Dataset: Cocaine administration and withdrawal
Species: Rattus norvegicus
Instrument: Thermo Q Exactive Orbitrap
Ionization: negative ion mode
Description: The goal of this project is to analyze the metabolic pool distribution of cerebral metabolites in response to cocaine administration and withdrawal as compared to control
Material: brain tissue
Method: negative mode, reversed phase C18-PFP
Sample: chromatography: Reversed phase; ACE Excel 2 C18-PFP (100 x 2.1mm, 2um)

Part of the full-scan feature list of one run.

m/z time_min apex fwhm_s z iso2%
266.4 5.04 8.4e3 8 - -
433.3 5.04 7.0e3 3 - -
847.7 5.04 6.6e3 2 - -
127.1 5.04 5.8e3 3 - -
889.4 5.04 5.8e3 6 1 -
608.4 5.04 5.8e3 4 - -
481.4 5.04 5.7e3 9 - -
885.2 5.04 5.3e3 8 - -
888.6 5.04 5.3e3 4 - -
607.5 5.05 2.9e4 2 1 -
392.7 5.05 2.0e4 2 - -
335.4 5.05 1.2e4 5 - -
486.6 5.05 1.2e4 1 - -
805.2 5.05 1.0e4 4 - -
905.1 5.05 9.7e3 5 - -
947.2 5.05 9.2e3 2 - -
531.4 5.05 8.9e3 4 - -
401.2 5.05 8.1e3 7 - -
509.4 5.05 8.1e3 4 - -
941.2 5.05 7.3e3 4 - -
614.4 5.05 6.7e3 3 - -
673.4 5.05 6.4e3 9 - -
881.3 5.05 6.2e3 12 1 -
630.1 5.05 6.0e3 4 - -
541.1 5.05 6.0e3 6 - -
511.3 5.05 5.8e3 6 - -
436.5 5.06 9.6e3 3 - -
637.1 5.06 7.8e3 3 - -
681.0 5.06 7.4e3 4 - -
490.5 5.06 7.2e3 3 - -
418.3 5.06 7.1e3 4 - -
533.4 5.06 6.9e3 5 - -
807.2 5.06 6.2e3 6 - -
938.2 5.06 5.7e3 2 - -
441.4 5.06 5.7e3 9 - -
912.9 5.06 5.4e3 4 - -
641.3 5.06 5.3e3 8 - -
353.2 5.06 1.4e4 4 - -
357.3 5.06 9.8e3 3 - -
206.3 5.06 9.3e3 2 - -
986.5 5.06 7.5e3 2 - -
273.9 5.06 6.5e3 2 - -
322.3 5.06 6.4e3 9 - -
699.1 5.06 5.8e3 6 - -
605.3 5.06 5.7e3 4 - -
520.8 5.06 5.5e3 2 - -
525.3 5.06 5.2e3 5 1 -
291.3 5.07 1.5e4 7 - -
398.5 5.07 7.7e3 3 - -
459.4 5.07 6.8e3 6 - -
718.5 5.07 5.6e3 4 - -
560.5 5.07 5.6e3 6 - -
361.2 5.07 1.8e4 2 1 -
489.2 5.07 9.0e3 3 - -
205.1 5.07 8.0e3 3 - -
833.7 5.07 7.8e3 7 - -
883.5 5.07 7.4e3 4 - -
465.0 5.07 7.3e3 3 - -
524.7 5.07 7.2e3 4 - -
939.1 5.07 7.2e3 3 1 -
444.3 5.07 6.4e3 11 - -
342.4 5.07 6.1e3 8 - -
583.2 5.07 5.9e3 4 - -
737.2 5.07 5.8e3 5 - -
466.4 5.07 5.3e3 10 - -
528.6 5.07 5.3e3 5 - -
185.1 5.08 2.7e4 5 1 -
385.3 5.08 8.6e3 5 - -
910.9 5.08 6.4e3 5 - -
344.7 5.08 6.2e3 3 - -
451.2 5.08 5.5e3 4 - -
428.3 5.08 5.5e3 7 - -
595.9 5.08 5.4e3 4 - -
819.1 5.08 5.2e3 6 - -
803.6 5.09 1.2e4 5 - -
518.3 5.09 7.0e3 3 - -
793.2 5.09 6.9e3 3 - -
996.1 5.09 6.7e3 7 - -
654.2 5.09 5.6e3 3 - -
989.8 5.09 5.5e3 6 - -
479.3 5.10 1.6e4 2 1 -
209.2 5.10 1.6e4 2 1 -
801.0 5.10 1.2e4 2 - -
382.3 5.10 1.0e4 3 - -
412.3 5.10 8.8e3 3 - -
871.0 5.10 8.3e3 4 - -
887.9 5.10 7.4e3 6 - -
487.3 5.10 7.1e3 7 - -
994.1 5.10 7.1e3 3 1 -
609.1 5.10 6.8e3 2 1 -
520.4 5.10 6.6e3 2 - -
367.3 5.10 6.3e3 5 - -
822.2 5.10 5.6e3 4 - -
265.3 5.10 1.7e4 3 - -
349.1 5.10 8.4e3 5 - -
846.0 5.10 6.7e3 5 - -
842.1 5.10 6.4e3 5 - -
555.1 5.10 5.6e3 11 - -
315.3 5.11 3.2e4 2 - -
257.3 5.11 1.2e4 2 - -
294.4 5.11 1.0e4 2 - -
368.3 5.11 6.8e3 2 - -
950.0 5.11 5.7e3 3 - -
432.3 5.12 9.7e3 2 - -
738.6 5.12 8.2e3 5 - -
611.3 5.12 7.1e3 5 1 -
703.4 5.12 6.6e3 6 - -
808.9 5.12 6.5e3 4 - -
632.6 5.12 6.4e3 5 - -
426.5 5.12 5.9e3 4 - -
495.3 5.12 5.7e3 5 - -
442.5 5.12 5.3e3 2 - -
301.1 5.13 2.2e4 3 1 -
800.3 5.13 2.1e4 3 - -
329.3 5.13 2.1e4 2 - -
463.2 5.13 1.9e4 2 - -
904.5 5.13 8.4e3 7 - -
764.7 5.13 6.5e3 4 - -
356.3 5.13 6.5e3 5 - -
752.7 5.13 6.0e3 3 - -
585.3 5.13 6.0e3 3 - -
834.7 5.13 5.9e3 5 - -
876.1 5.13 5.6e3 7 - -
732.3 5.13 5.3e3 5 - -
498.4 5.13 2.2e4 2 - -
337.3 5.13 2.1e4 5 1 -
229.0 5.13 1.5e4 2 - -
233.2 5.13 1.2e4 2 - -
564.3 5.13 6.7e3 3 - -
764.0 5.13 5.4e3 5 - -
679.3 5.14 2.7e4 3 1 -
290.3 5.14 2.4e4 2 - -
740.5 5.14 1.9e4 2 - -
701.1 5.14 1.4e4 2 - -
288.2 5.14 1.3e4 2 - -
951.2 5.14 1.2e4 4 1 -
975.4 5.14 9.6e3 5 - -
430.2 5.14 8.4e3 2 - -
997.5 5.14 8.3e3 1 - -
807.0 5.14 6.9e3 2 - -
762.8 5.14 6.9e3 4 - -
776.5 5.14 6.5e3 5 - -
973.2 5.14 6.5e3 4 - -
87.0 5.14 5.7e3 15 - -
927.0 5.14 5.7e3 4 - -
744.3 5.14 5.4e3 4 - -
448.4 5.15 2.6e4 2 1 -
479.3 5.15 2.0e4 2 - -
784.6 5.15 1.7e4 2 1 -
416.3 5.15 1.5e4 2 - -
235.2 5.15 1.3e4 2 - -
739.4 5.15 1.1e4 2 - -
714.6 5.15 8.5e3 3 - -
538.5 5.15 8.0e3 5 - -
741.9 5.15 7.5e3 5 - -
236.3 5.15 7.4e3 3 - -
845.1 5.15 6.0e3 6 - -
897.5 5.15 5.8e3 4 - -
580.6 5.15 5.5e3 3 - -
475.2 5.15 2.0e4 2 1 -
381.3 5.15 1.6e4 3 - -
515.3 5.15 9.3e3 3 - -
294.3 5.15 8.1e3 4 - -
779.0 5.15 8.0e3 3 - -
863.6 5.15 7.8e3 3 - -
513.1 5.15 6.7e3 2 - -
916.3 5.15 6.1e3 6 - -
469.2 5.15 6.0e3 7 - -
871.4 5.16 2.9e4 2 - -
402.2 5.16 2.5e4 2 - -
791.9 5.16 2.4e4 6 - -
377.0 5.16 1.0e4 2 - -
828.1 5.16 1.0e4 6 - -
401.2 5.16 1.0e4 7 - -
506.4 5.16 9.4e3 4 - -
518.4 5.16 9.0e3 2 - -
972.5 5.16 8.5e3 4 - -
456.6 5.16 8.2e3 5 - -
943.3 5.16 7.5e3 4 - -
822.8 5.16 6.9e3 3 - -
489.6 5.16 6.6e3 4 - -
697.1 5.16 6.4e3 6 - -
543.2 5.16 6.0e3 5 - -
374.1 5.16 5.5e3 3 - -
551.3 5.16 5.3e3 4 - -
398.2 5.17 2.0e4 8 - -
203.2 5.17 1.1e4 2 - -
414.4 5.17 1.1e4 2 - -
527.2 5.17 7.6e3 2 - -
645.8 5.17 7.4e3 5 - -
581.2 5.17 7.2e3 5 - -
983.3 5.17 7.1e3 5 - -
915.7 5.17 6.8e3 2 - -
902.8 5.17 5.8e3 4 - -
427.3 5.17 5.2e3 9 - -
727.1 5.17 1.7e4 2 - -
827.6 5.17 1.0e4 4 - -
431.2 5.17 9.8e3 3 - -
987.2 5.17 8.3e3 2 - -
741.2 5.17 7.9e3 3 - -
485.3 5.17 7.8e3 5 - -
894.2 5.17 6.6e3 5 - -
788.5 5.17 6.5e3 5 - -
123.0 5.17 6.0e3 10 - -
263.1 5.18 2.8e4 2 - -
705.3 5.18 1.8e4 2 - -
766.6 5.18 1.6e4 3 1 -
810.8 5.18 1.2e4 3 1 -
101.0 5.18 1.1e4 69 - -
363.1 5.18 9.7e3 3 - -
747.6 5.18 7.4e3 2 - -
763.2 5.18 7.4e3 3 - -
85.0 5.18 5.5e3 12 - -
427.9 5.19 2.5e4 1 - -
384.3 5.19 1.6e4 2 - -
433.3 5.19 1.0e4 5 - -
385.1 5.19 9.9e3 2 - -
748.8 5.19 9.8e3 2 - -
264.4 5.19 9.2e3 2 - -
845.7 5.19 8.0e3 3 - -
671.3 5.19 7.7e3 2 - -
861.7 5.19 7.0e3 3 - -
720.4 5.19 6.2e3 6 - -
842.6 5.19 6.0e3 4 - -
163.1 5.19 5.7e3 6 - -
847.4 5.19 5.5e3 3 - -
505.1 5.19 5.2e3 3 - -
417.2 5.19 2.1e4 3 - -
444.6 5.19 1.9e4 1 - -
291.3 5.19 1.9e4 2 - -
481.3 5.19 1.4e4 2 - -
370.3 5.19 1.3e4 2 - -
262.2 5.19 1.1e4 3 - -
906.4 5.19 1.1e4 3 - -
416.0 5.19 9.1e3 4 - -
356.4 5.19 8.1e3 3 - -
990.4 5.19 7.6e3 4 - -
169.1 5.19 7.3e3 13 - -
289.2 5.19 7.1e3 7 - -
608.4 5.19 6.7e3 3 - -
889.5 5.19 6.5e3 2 - -
823.5 5.19 6.0e3 10 - -
466.3 5.19 6.0e3 3 - -
938.7 5.20 1.1e4 7 - -
389.2 5.20 1.1e4 4 - -
357.2 5.20 1.0e4 2 - -
649.2 5.20 9.3e3 3 1 -
831.6 5.20 9.2e3 1 - -
371.2 5.20 9.0e3 7 - -
113.0 5.20 8.8e3 12 - -
857.9 5.20 8.5e3 5 - -
198.2 5.20 8.1e3 2 - -
779.3 5.20 8.0e3 2 - -
206.9 5.20 6.7e3 5 - -
604.1 5.20 6.6e3 5 - -
507.9 5.20 6.6e3 3 - -
599.0 5.20 5.8e3 4 - -
919.3 5.20 5.7e3 5 - -
454.3 5.20 5.6e3 5 - -
387.1 5.21 2.0e4 2 - -
415.1 5.21 1.8e4 9 - -
562.8 5.21 1.6e4 2 - -
875.6 5.21 1.4e4 3 1 -
541.3 5.21 1.2e4 2 - -
835.3 5.21 9.8e3 4 - -
195.1 5.21 9.6e3 2 - -
219.2 5.21 8.2e3 2 - -
890.8 5.21 8.2e3 7 - -
878.3 5.21 8.1e3 8 1 -
335.1 5.21 7.9e3 2 - -
542.4 5.21 7.9e3 4 - -
993.1 5.21 6.7e3 6 1 -
529.3 5.21 6.7e3 4 - -
530.4 5.21 6.6e3 4 - -
531.3 5.21 6.1e3 7 - -
461.2 5.21 2.4e4 2 - -
818.2 5.21 1.9e4 6 - -
945.6 5.21 1.7e4 3 - -
243.3 5.21 1.5e4 2 - -
621.2 5.21 6.1e3 5 - -
977.6 5.21 5.5e3 8 - -
356.8 5.22 3.5e4 2 - -
403.2 5.22 3.4e4 2 1 24
306.2 5.22 2.9e4 2 - -
261.2 5.22 2.7e4 2 - -
451.1 5.22 2.6e4 2 1 -
380.9 5.22 2.1e4 2 - -
307.2 5.22 1.7e4 2 1 -
810.0 5.22 1.6e4 6 - -
357.9 5.22 1.5e4 2 - -
778.4 5.22 1.5e4 4 - -
817.2 5.22 1.5e4 9 - -
464.5 5.22 1.2e4 3 - -
743.2 5.22 1.1e4 2 - -
372.0 5.22 1.0e4 2 - -
327.2 5.22 7.6e3 4 - -
710.9 5.22 6.8e3 3 - -
561.3 5.22 5.6e3 4 - -
663.4 5.23 2.8e4 2 - -
807.3 5.23 1.3e4 2 - -
475.2 5.23 1.3e4 4 - -
355.2 5.23 1.3e4 5 - -
619.7 5.23 1.3e4 4 - -
450.3 5.23 1.2e4 2 - -
863.2 5.23 1.1e4 3 - -
917.5 5.23 1.1e4 4 - -
413.3 5.23 1.0e4 2 - -
583.9 5.23 9.0e3 4 - -
565.7 5.23 8.4e3 3 - -
892.2 5.23 7.3e3 8 - -
905.9 5.23 6.9e3 2 - -
925.9 5.23 6.8e3 4 - -
809.1 5.23 6.7e3 4 - -
179.2 5.23 5.6e3 4 - -
258.1 5.23 5.5e3 5 - -
907.6 5.23 5.5e3 9 - -
435.3 5.24 2.2e4 2 - -
343.3 5.24 1.6e4 7 - -
834.9 5.24 1.4e4 4 - -
866.0 5.24 1.3e4 4 - -
477.2 5.24 1.2e4 3 - -
339.4 5.24 1.2e4 1 - -
476.4 5.24 9.1e3 4 - -
823.2 5.24 9.0e3 3 - -
706.7 5.24 7.1e3 3 - -
826.4 5.24 6.5e3 4 - -
513.2 5.24 6.4e3 5 - -
425.2 5.24 6.4e3 6 - -
956.3 5.24 6.4e3 8 - -
964.2 5.24 6.3e3 6 - -
570.3 5.24 5.3e3 5 - -
442.4 5.24 2.2e4 2 1 -
439.6 5.24 1.8e4 1 - -
885.5 5.24 1.5e4 5 1 -
164.2 5.24 1.5e4 2 - -
858.2 5.24 1.4e4 4 - -
115.0 5.24 1.3e4 10 - -
950.3 5.24 1.2e4 5 - -
803.2 5.24 1.2e4 6 - -
497.2 5.24 1.0e4 4 - -
646.5 5.24 9.7e3 5 - -
965.9 5.24 9.0e3 6 - -
349.2 5.24 8.9e3 4 - -
423.2 5.24 8.8e3 5 - -
493.4 5.24 8.7e3 2 - -
266.2 5.24 8.6e3 4 - -
827.3 5.24 8.4e3 3 - -
465.3 5.24 8.1e3 5 - -
613.4 5.24 8.0e3 2 - -
675.3 5.24 7.4e3 5 - -
836.3 5.24 7.3e3 5 - -
344.3 5.24 7.0e3 4 - -
615.4 5.24 7.0e3 5 - -
920.9 5.24 5.2e3 4 - -
426.2 5.25 2.4e4 2 - -
284.4 5.25 1.6e4 6 - -
259.0 5.25 1.6e4 2 - -
837.4 5.25 1.5e4 4 - -
383.2 5.25 1.4e4 4 - -
816.5 5.25 1.3e4 4 - -
479.3 5.25 1.3e4 5 - -
877.4 5.25 1.3e4 4 - -
491.3 5.25 1.2e4 7 1 -
808.4 5.25 1.1e4 2 - -
899.2 5.25 1.1e4 3 - -
366.1 5.25 1.0e4 4 - -
659.8 5.25 9.7e3 4 - -
322.3 5.25 9.5e3 4 - -
874.3 5.25 8.8e3 7 - -
361.2 5.25 8.7e3 5 - -
630.6 5.25 8.1e3 7 - -
187.1 5.25 8.0e3 4 - -
555.4 5.25 7.7e3 3 - -
544.4 5.25 6.3e3 6 - -
752.5 5.25 5.7e3 8 - -
165.1 5.25 5.7e3 5 - -
701.8 5.25 5.3e3 3 - -
939.9 5.25 2.5e4 2 - -
903.3 5.25 2.0e4 4 - -
321.3 5.25 1.9e4 4 - -
845.2 5.25 1.6e4 2 - -
317.3 5.25 1.6e4 2 - -
364.8 5.25 1.6e4 2 - -
855.0 5.25 1.5e4 2 1 -
472.4 5.25 1.3e4 3 - -
559.4 5.25 1.2e4 5 - -
830.5 5.25 1.1e4 4 - -
898.4 5.25 1.0e4 2 - -
909.7 5.25 9.9e3 8 - -
410.3 5.25 9.6e3 2 - -
328.5 5.25 8.9e3 4 - -
843.2 5.25 8.7e3 4 - -
113.0 5.25 8.2e3 8 - -
630.1 5.25 6.0e3 4 - -
209.1 5.25 5.4e3 6 - -
564.5 5.26 1.9e4 3 - -
567.4 5.26 1.8e4 2 - -
429.3 5.26 1.4e4 2 - -
777.7 5.26 1.1e4 3 - -
911.2 5.26 1.1e4 4 - -
